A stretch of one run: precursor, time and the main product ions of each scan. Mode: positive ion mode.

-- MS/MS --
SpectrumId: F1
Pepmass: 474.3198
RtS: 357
idx	Peak m/z	int
1	415.281	100
2	449.258	58
3	431.248	46
4	433.293	22
5	413.230	18
6	437.258	12
7	416.286	10
8	395.227	9
9	432.249	9
10	82.943	9
11	442.942	7
12	450.254	7
13	414.234	6
14	387.338	6
15	395.175	6
16	467.274	5
17	175.151	5
18	439.277	5
19	327.146	5
20	341.184	5
21	355.192	5
22	245.111	5

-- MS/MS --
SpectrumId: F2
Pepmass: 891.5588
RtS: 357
idx	Peak m/z	int
1	437.267	100
2	846.521	77
3	845.511	65
4	851.532	28
5	500.261	20
6	847.522	19
7	495.223	18
8	438.277	14
9	437.199	14
10	646.341	13
11	455.283	12
12	647.153	12
13	547.252	12
14	415.258	11
15	848.524	11
16	105.041	10
17	497.220	10
18	852.535	10
19	499.246	9
20	215.142	9
21	829.589	8
22	107.970	8

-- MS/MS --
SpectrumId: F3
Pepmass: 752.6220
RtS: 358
idx	Peak m/z	int
1	415.278	100
2	360.324	59
3	416.286	24
4	434.301	19
5	433.294	10
6	417.283	10
7	361.329	7
8	360.382	6
9	158.965	6
10	279.118	6
11	680.228	6
12	637.435	6
13	361.023	5
14	622.024	5
15	669.000	5
16	361.090	5
17	226.947	5
18	338.192	5
19	433.256	5
20	504.174	5
21	657.971	4
22	749.412	4

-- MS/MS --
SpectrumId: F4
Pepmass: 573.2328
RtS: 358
idx	Peak m/z	int
1	437.262	100
2	438.267	25
3	450.264	14
4	505.249	9
5	209.088	8
6	431.257	8
7	178.058	8
8	529.193	8
9	395.221	8
10	456.277	8
11	349.171	8
12	422.742	7
13	492.960	6
14	182.084	6
15	330.264	6
16	338.345	6
17	571.212	6
18	511.216	6
19	291.086	5
20	461.243	5
21	415.287	5
22	475.222	5

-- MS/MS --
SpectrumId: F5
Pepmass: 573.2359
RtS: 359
idx	Peak m/z	int
1	437.261	100
2	438.267	46
3	505.247	30
4	449.251	11
5	416.285	10
6	249.105	7
7	333.209	7
8	439.283	7
9	347.222	7
10	508.197	6
11	249.999	6
12	411.196	6
13	433.288	6
14	80.946	6
15	448.145	6
16	507.210	6
17	91.052	6
18	401.193	6
19	438.444	6
20	397.245	5
21	455.265	5
22	498.228	5

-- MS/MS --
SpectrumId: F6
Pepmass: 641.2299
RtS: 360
idx	Peak m/z	int
1	437.264	100
2	505.251	34
3	438.265	15
4	90.979	13
5	506.261	13
6	523.193	11
7	573.228	11
8	527.357	10
9	210.159	10
10	396.226	9
11	455.275	8
12	147.075	8
13	237.938	8
14	201.068	8
15	265.103	8
16	537.182	8
17	553.203	8
18	622.012	8
19	449.245	8
20	473.234	8
21	378.915	7
22	516.296	7

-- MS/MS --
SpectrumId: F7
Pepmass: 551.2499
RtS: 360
idx	Peak m/z	int
1	437.264	100
2	505.250	23
3	506.263	11
4	438.269	9
5	439.259	8
6	280.893	5
7	437.146	5
8	196.952	5
9	478.158	5
10	492.980	5
11	176.040	5
12	427.188	4
13	497.110	4

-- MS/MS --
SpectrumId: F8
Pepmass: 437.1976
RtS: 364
idx	Peak m/z	int
1	437.198	100
2	357.280	16
3	184.886	15
4	128.955	14
5	229.084	10
6	350.220	10
7	160.976	9
8	164.921	9
9	419.253	8
10	206.146	8
11	354.181	8
12	109.100	8
13	350.961	8
14	377.192	8
15	337.126	7
16	185.129	7
17	133.062	6
18	399.210	6
19	351.159	5
20	105.066	5
21	303.925	5
22	434.356	5

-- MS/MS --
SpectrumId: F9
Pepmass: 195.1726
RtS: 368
idx	Peak m/z	int
1	135.043	100
2	107.048	63
3	91.053	22
4	136.046	17
5	124.088	15
6	123.080	12
7	139.110	12
8	93.969	10
9	78.041	8
10	134.069	6
11	142.980	5

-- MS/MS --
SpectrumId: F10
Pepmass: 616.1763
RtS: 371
idx	Peak m/z	int
1	616.181	100
2	557.165	41
3	540.003	37
4	558.169	17
5	210.926	12
6	158.963	11
7	226.948	11
8	128.957	11
9	179.104	11
10	200.951	9
11	302.961	7
12	434.943	7
13	155.966	7
14	254.921	7
15	280.904	7
16	559.170	7
17	557.250	7
18	216.952	6
19	219.099	6
20	598.167	6
21	277.126	6
22	292.921	6

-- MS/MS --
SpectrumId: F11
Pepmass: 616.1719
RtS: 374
idx	Peak m/z	int
1	616.174	100
2	557.158	70
3	558.163	27
4	519.991	21
5	216.926	20
6	80.946	17
7	232.913	15
8	128.953	14
9	467.012	14
10	190.944	13
11	419.066	12
12	614.182	12
13	363.176	12
14	262.919	11
15	278.209	11
16	572.147	11
17	330.901	11
18	312.872	11
19	494.009	11
20	501.202	11
21	223.124	10
22	543.161	10

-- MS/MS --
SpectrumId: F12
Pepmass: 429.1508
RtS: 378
idx	Peak m/z	int
1	90.976	100
2	226.951	46
3	158.961	26
4	249.889	12
5	157.133	12
6	128.963	11
7	113.103	10
8	334.079	10
9	109.066	10
10	311.288	9
11	381.114	9
12	426.785	9
13	285.140	8
14	240.894	7
15	108.986	6
16	253.114	6
17	424.171	5

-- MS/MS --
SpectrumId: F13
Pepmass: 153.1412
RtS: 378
idx	Peak m/z	int
1	153.138	100
2	110.074	12
3	96.081	9
4	98.084	4

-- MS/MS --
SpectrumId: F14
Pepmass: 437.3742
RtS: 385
idx	Peak m/z	int
1	385.303	100
2	384.326	90
3	376.326	81
4	163.035	77
5	80.951	69
6	185.889	60
7	347.216	60
8	401.432	60
9	254.896	58
10	435.273	56
11	435.305	56
12	293.143	55
13	402.331	53
14	199.045	52
15	403.316	52
16	172.981	47
17	303.084	42
18	184.997	39
19	187.151	39

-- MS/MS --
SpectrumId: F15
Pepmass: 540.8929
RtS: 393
idx	Peak m/z	int
1	200.951	100
2	311.297	19
3	128.953	16
4	158.965	12
5	256.265	12
6	539.323	11
7	336.923	10
8	308.955	7
9	207.141	7
10	487.380	7
11	111.027	7
12	184.072	7
13	124.084	6
14	302.119	6
15	469.991	6
16	506.364	6
17	226.949	6
18	384.811	6
19	312.323	6
20	344.219	5
21	537.408	5
22	90.974	5

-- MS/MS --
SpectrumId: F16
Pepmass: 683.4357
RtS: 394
idx	Peak m/z	int
1	683.438	100
2	226.951	12
3	119.085	11
4	210.049	6
5	216.943	6
6	226.988	6
7	200.956	6
8	80.949	6
9	90.976	6
10	364.963	6
11	462.902	6
12	189.125	5
13	273.008	5
14	431.807	5
15	478.183	5
16	664.487	5
17	174.958	5
18	411.000	5
19	346.235	5
20	184.885	4
21	197.079	4
22	333.190	4

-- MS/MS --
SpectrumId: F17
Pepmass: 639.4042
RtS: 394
idx	Peak m/z	int
1	639.407	100
2	226.949	20
3	158.960	15
4	254.885	11
5	323.813	10
6	368.911	10
7	522.320	10
8	200.949	9
9	301.143	9
10	567.729	8
11	90.974	7
12	174.953	7
13	437.193	7
14	635.432	6
15	501.199	6
16	184.885	6
17	636.441	6
18	259.167	6
19	436.974	6
20	438.191	6
21	295.118	5
22	436.886	5

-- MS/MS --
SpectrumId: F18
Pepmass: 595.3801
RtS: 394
idx	Peak m/z	int
1	595.382	100
2	311.296	12
3	302.831	10
4	226.951	8
5	283.258	8
6	411.121	8
7	177.089	7
8	211.080	7
9	80.946	7
10	184.073	7
11	225.002	6
12	321.139	6
13	200.951	6
14	120.985	6
15	286.841	6
16	320.882	6
17	302.123	6
18	593.226	6
19	128.951	6
20	264.933	6
21	593.404	6
22	184.889	5

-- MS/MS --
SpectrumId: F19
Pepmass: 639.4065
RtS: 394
idx	Peak m/z	int
1	639.414	100
2	90.976	13
3	200.952	9
4	148.961	7
5	165.121	6
6	371.161	6
7	174.950	6
8	155.067	5
9	366.921	5
10	603.411	5
11	489.655	5
12	459.167	5
13	510.981	5
14	637.060	5
15	361.696	5
16	637.348	4
17	386.099	4
18	557.456	4
19	230.955	4
20	219.110	4
21	602.336	4
22	368.117	4

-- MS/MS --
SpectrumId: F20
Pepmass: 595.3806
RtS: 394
idx	Peak m/z	int
1	595.385	100
2	200.951	19
3	252.873	12
4	184.884	10
5	226.952	10
6	320.866	9
7	392.827	9
8	190.923	8
9	254.108	8
10	321.869	8
11	171.070	7
12	388.863	7
13	120.087	7
14	128.950	7
15	447.029	6
16	264.923	6
17	215.147	6
18	579.316	6
19	313.319	6
20	324.155	6
21	420.910	5
22	459.199	5

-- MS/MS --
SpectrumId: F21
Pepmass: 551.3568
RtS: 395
idx	Peak m/z	int
1	551.352	100
2	209.126	11
3	437.264	10
4	158.964	9
5	200.952	9
6	199.099	8
7	549.483	7
8	369.235	7
9	190.001	7
10	242.934	7
11	335.140	6
12	368.213	6
13	507.221	6
14	174.952	6
15	227.945	6
16	281.178	6
17	148.951	5
18	515.348	5
19	333.175	5
20	548.329	5
21	421.125	4
22	474.839	4

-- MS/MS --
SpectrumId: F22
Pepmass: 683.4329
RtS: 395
idx	Peak m/z	int
1	683.433	100
2	681.416	14
3	226.942	14
4	343.129	12
5	310.918	11
6	294.871	11
7	320.865	10
8	140.070	10
9	378.914	10
10	343.184	10
11	128.951	9
12	437.195	9
13	352.792	9
14	200.950	9
15	264.928	8
16	294.938	8
17	297.944	8
18	398.058	8
19	488.886	8
20	280.916	7
21	345.820	7
22	485.261	7

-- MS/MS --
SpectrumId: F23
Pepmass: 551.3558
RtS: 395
idx	Peak m/z	int
1	551.354	100
2	199.092	19
3	437.264	10
4	549.372	10
5	530.376	9
6	283.152	9
7	371.177	8
8	303.134	8
9	374.824	8
10	388.807	8
11	216.937	8
12	128.949	8
13	346.871	8
14	441.002	8
15	368.366	7
16	156.078	7
17	515.368	7
18	453.218	7
19	345.240	6
20	372.940	6
21	349.161	6
22	280.980	5

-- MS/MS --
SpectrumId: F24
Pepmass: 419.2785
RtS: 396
idx	Peak m/z	int
1	419.274	100
2	293.134	17
3	237.073	13
4	193.055	12
5	90.976	11
6	156.078	10
7	272.130	10
8	83.051	9
9	417.232	9
10	135.082	8
11	317.074	8
12	417.265	7
13	417.304	7
14	302.054	6
15	388.320	6
16	271.116	6
17	128.950	5

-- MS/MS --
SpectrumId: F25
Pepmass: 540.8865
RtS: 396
idx	Peak m/z	int
1	200.952	100
2	311.292	22
3	184.888	15
4	284.297	15
5	312.300	14
6	226.944	13
7	283.268	13
8	404.168	11
9	212.239	10
10	226.962	10
11	256.261	10
12	180.888	9
13	258.271	9
14	528.540	8
15	91.054	8
16	507.795	8
17	265.955	8
18	274.272	8
19	248.962	7
20	311.845	7
21	132.986	7
22	251.125	7

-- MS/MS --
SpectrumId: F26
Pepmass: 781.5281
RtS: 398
idx	Peak m/z	int
1	781.522	100
2	378.917	25
3	158.962	25
4	226.952	24
5	90.978	23
6	200.952	22
7	310.926	20
8	438.193	11
9	599.154	11
10	184.071	10
11	364.962	9
12	251.946	9
13	320.874	8
14	541.881	8
15	573.136	8
16	778.826	8
17	462.805	8
18	710.161	8
19	226.918	8
20	323.177	8
21	370.096	7
22	463.074	7

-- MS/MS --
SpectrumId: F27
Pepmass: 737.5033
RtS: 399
idx	Peak m/z	int
1	737.503	100
2	200.949	12
3	226.951	12
4	673.489	9
5	735.444	7
6	719.210	7
7	330.246	6
8	691.534	6
9	352.931	6
10	472.926	6
11	394.224	6
12	374.910	6
13	260.127	6
14	123.038	5
15	216.924	5
16	270.973	5
17	702.796	5
18	294.939	5
19	326.906	5
20	527.268	5
21	326.806	5
22	596.969	5

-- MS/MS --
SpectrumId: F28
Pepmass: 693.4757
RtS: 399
idx	Peak m/z	int
1	693.473	100
2	226.951	33
3	216.924	13
4	691.965	13
5	174.953	12
6	158.958	10
7	513.072	10
8	132.988	9
9	310.929	9
10	626.488	9
11	118.053	8
12	200.948	7
13	437.195	7
14	424.972	7
15	488.283	7
16	184.889	7
17	269.138	6
18	356.265	6
19	360.327	6
20	550.976	6
21	352.903	6
22	519.520	6

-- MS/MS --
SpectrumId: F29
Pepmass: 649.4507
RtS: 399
idx	Peak m/z	int
1	649.447	100
2	200.955	11
3	388.850	7
4	470.339	6
5	378.819	5
6	158.977	5
7	336.920	5
8	183.146	5
9	445.239	5
10	153.051	5
11	243.939	5
12	264.269	5
13	320.865	5
14	415.300	5
15	226.956	5
16	189.125	4
17	377.264	4
18	466.865	4
19	289.143	4
20	184.892	4
21	476.871	3
22	144.928	3

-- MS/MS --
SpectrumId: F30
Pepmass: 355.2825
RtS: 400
idx	Peak m/z	int
1	355.280	100
2	219.139	19
3	101.043	15
4	119.053	14
5	78.985	13
6	77.004	12
7	247.167	12
8	133.066	11
9	96.993	9
10	155.076	9
11	111.110	8
12	212.149	8
13	311.037	8
14	315.269	7
15	284.295	7
16	243.215	7
17	105.034	7
18	105.062	6
19	318.280	6
20	216.926	6
21	128.066	5

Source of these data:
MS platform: maXis
Strain: Enterococcus faecium TX0133a04
Method: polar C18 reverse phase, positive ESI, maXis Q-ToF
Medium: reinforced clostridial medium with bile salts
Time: 72 h anaerobic incubation
Run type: medium control
Extract: methanol
Study: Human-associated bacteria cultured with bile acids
